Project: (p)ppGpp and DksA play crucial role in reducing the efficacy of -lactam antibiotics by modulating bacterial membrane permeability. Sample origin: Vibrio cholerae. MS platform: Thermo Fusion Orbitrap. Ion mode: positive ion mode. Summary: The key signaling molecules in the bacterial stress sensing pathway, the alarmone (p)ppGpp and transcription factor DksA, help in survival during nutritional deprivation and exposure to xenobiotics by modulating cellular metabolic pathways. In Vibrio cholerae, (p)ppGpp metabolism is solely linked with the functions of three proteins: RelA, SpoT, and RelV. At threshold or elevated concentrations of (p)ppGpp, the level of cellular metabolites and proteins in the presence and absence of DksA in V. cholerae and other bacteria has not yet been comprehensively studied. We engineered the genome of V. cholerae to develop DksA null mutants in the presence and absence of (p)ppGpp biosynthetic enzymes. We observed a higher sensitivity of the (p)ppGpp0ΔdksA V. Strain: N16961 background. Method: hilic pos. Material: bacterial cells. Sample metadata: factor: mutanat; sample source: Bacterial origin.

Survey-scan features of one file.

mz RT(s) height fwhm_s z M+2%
221.138 183 5.8e3 21 - -
139.148 183 4.8e3 48 - -
386.265 185 4.6e4 9 - -
134.033 185 4.4e4 19 - -
444.318 185 1.8e4 9 - -
424.221 185 1.4e4 9 - -
452.278 185 9.7e3 7 - -
389.240 185 9.3e3 7 - -
280.162 185 4.9e3 34 - -
373.801 185 4.5e3 7 - -
231.170 187 4.7e4 7 - -
233.150 187 4.5e4 9 - -
113.048 187 2.6e4 19 - -
490.286 187 1.9e4 7 - -
474.291 187 1.5e4 7 - -
342.264 187 1.4e4 20 - -
304.187 187 1.4e4 9 - -
534.312 187 1.3e4 7 - -
341.291 187 1.0e4 7 - -
453.845 187 8.7e3 16 - -
171.988 187 7.1e3 18 - -
345.239 187 6.9e3 9 - -
165.114 187 6.3e3 12 - -
447.242 187 5.6e3 16 - -
446.261 188 6.8e4 7 - -
358.207 188 5.8e4 7 - -
224.091 188 3.8e4 16 - -
402.233 188 3.5e4 9 - -
379.137 188 2.9e4 7 - -
430.265 188 1.3e4 9 - -
399.260 188 1.0e4 7 - -
344.212 188 8.8e3 7 - -
520.276 188 6.1e3 7 - -
112.036 188 6.0e3 14 - -
215.223 188 5.8e3 14 - -
402.212 190 6.0e4 7 - -
219.134 190 5.3e4 5 - -
377.146 190 4.8e4 27 - -
293.243 190 4.4e4 19 1 -
150.113 190 3.5e4 7 - -
263.139 190 3.2e4 7 - -
261.050 190 3.0e4 16 - -
345.213 190 2.8e4 12 - -
499.349 190 2.8e4 7 - -
254.967 190 2.7e4 9 - -
429.271 190 1.9e4 7 - -
290.171 190 1.9e4 7 - -
170.104 190 1.8e4 18 - -
328.899 190 1.3e4 7 - -
274.176 190 1.3e4 14 - -
260.186 190 1.1e4 23 - -
484.217 190 9.9e3 7 - -
439.291 190 9.3e3 7 - -
238.993 190 9.2e3 14 - -
284.295 190 6.7e3 213 - -
522.597 190 6.1e3 21 - -
402.832 190 5.3e3 12 - -
203.139 192 3.7e4 7 - -
121.040 192 3.1e4 5 - -
187.962 192 1.5e4 18 - -
130.159 194 6.6e4 7 - -
238.228 194 6.2e4 7 - -
477.309 194 3.3e4 9 1 31
192.175 194 2.5e4 5 - -
245.076 194 1.4e4 16 - -
243.183 194 8.0e3 27 - -
343.311 194 7.0e3 9 - -
286.238 194 6.5e3 9 - -
115.075 194 5.0e3 39 - -
246.243 196 2.9e4 9 - -
205.962 196 1.4e4 11 - -
355.824 196 1.2e4 11 - -
281.891 196 9.7e3 9 - -
263.920 196 8.9e3 7 3 -
255.243 196 7.1e3 199 - -
427.759 196 6.5e3 9 - -
128.071 196 5.4e3 9 - -
317.218 197 2.9e4 11 - -
279.894 197 1.5e4 11 - -
353.827 197 1.4e4 11 - -
337.853 197 1.2e4 7 - -
429.757 197 1.0e4 7 - -
339.850 197 9.9e3 11 - -
922.360 197 6.2e3 12 - -
924.358 197 5.9e3 25 - -
538.163 197 5.0e3 21 - -
297.121 199 6.6e4 11 1 -
281.147 199 2.4e4 9 - -
200.165 199 2.0e4 9 - -
74.060 199 1.9e4 12 - -
411.786 199 6.4e3 7 - -
220.902 199 6.3e3 46 - -
320.243 199 6.1e3 7 - -
871.480 199 5.7e3 9 - -
302.746 199 5.4e3 23 - -
950.242 199 4.5e3 9 - -
380.131 201 1.9e4 9 - -
202.144 201 1.7e4 9 - -
296.210 201 9.6e3 21 - -
834.649 201 5.4e3 21 - -
419.671 201 5.2e3 46 - -
890.413 201 4.5e3 25 - -
920.363 201 4.5e3 19 - -
550.629 201 4.4e3 35 - -
490.265 203 1.5e4 163 - -
850.551 203 5.6e3 27 - -
231.134 204 1.6e4 11 - -
869.483 204 5.3e3 16 - -
827.624 204 5.0e3 16 - -
571.531 204 4.4e3 12 - -
308.041 206 1.4e4 21 - -
173.541 206 6.5e3 19 - -
905.426 206 5.9e3 27 - -
418.932 208 2.4e4 23 - -
202.150 208 1.1e4 14 - -
407.995 208 9.5e3 18 - -
445.951 208 9.5e3 19 - -
588.798 208 8.4e3 18 - -
435.645 208 6.3e3 27 - -
899.434 208 5.1e3 21 - -
892.409 208 4.8e3 12 - -
99.081 208 4.6e3 41 - -
870.520 208 4.5e3 14 - -
102.091 210 5.4e4 25 - -
158.154 210 4.4e4 21 - -
575.125 210 2.6e4 19 1 -
346.222 210 1.6e4 12 - -
512.868 210 1.2e4 19 - -
224.078 210 1.0e4 21 - -
446.260 210 8.3e3 7 - -
664.727 210 7.6e3 18 - -
526.541 210 5.3e3 25 - -
266.753 210 5.1e3 19 - -
491.268 210 4.9e3 30 - -
265.139 210 4.9e3 16 - -
123.092 210 4.6e3 21 - -
203.177 211 5.1e4 21 1 -
202.946 211 2.7e4 7 - -
534.291 211 1.1e4 165 - -
420.930 211 1.1e4 23 - -
310.045 211 8.0e3 19 - -
276.155 211 7.0e3 14 - -
402.958 211 5.8e3 16 - -
200.023 211 5.4e3 19 - -
329.026 211 5.1e3 18 - -
438.935 211 5.0e3 11 - -
474.574 211 4.8e3 25 - -
812.591 211 4.8e3 14 - -
365.003 213 1.6e4 21 - -
514.865 213 1.2e4 23 - -
454.909 213 7.4e3 21 - -
516.863 213 5.6e3 19 - -
910.381 213 5.3e3 25 - -
351.330 213 4.6e3 14 - -
410.205 215 4.2e4 11 - -
394.231 215 2.4e4 11 - -
267.072 215 2.1e4 21 - -
261.196 215 1.6e4 11 - -
382.974 215 1.5e4 23 - -
662.730 215 9.0e3 21 - -
680.701 215 7.8e3 18 - -
606.769 215 7.7e3 19 - -
314.181 215 7.2e3 9 - -
367.000 215 6.8e3 18 - -
262.034 215 6.8e3 19 - -
532.836 215 6.8e3 18 - -
590.795 215 5.3e3 12 - -
634.418 215 4.8e3 19 - -
380.976 217 3.4e4 21 - -
327.141 217 2.7e4 21 - -
430.302 217 2.0e4 11 - -
283.106 217 1.9e4 9 - -
345.000 217 1.6e4 23 - -
530.839 217 1.5e4 23 - -
305.028 217 1.5e4 21 - -
537.168 217 1.5e4 21 - -
314.146 217 9.2e3 16 - -
138.043 217 8.8e3 19 - -
604.771 217 8.6e3 21 - -
354.226 217 7.1e3 170 - -
153.127 217 6.2e3 41 - -
602.774 217 6.1e3 18 - -
322.055 217 5.7e3 16 - -
492.865 217 5.6e3 14 - -
390.162 217 5.6e3 16 - -
456.906 217 5.5e3 21 - -
404.143 217 5.4e3 16 - -
409.272 217 5.1e3 46 - -
172.851 217 4.8e3 30 - -
676.706 217 4.6e3 12 - -
81.045 217 4.4e3 18 - -
385.343 219 4.4e4 12 1 -
245.150 219 1.5e4 11 - -
528.842 219 1.3e4 23 - -
242.139 219 1.3e4 34 - -
231.170 219 9.3e3 11 - -
345.021 219 9.0e3 11 - -
678.704 219 8.7e3 18 - -
270.085 219 7.2e3 19 - -
187.144 219 6.3e3 7 - -
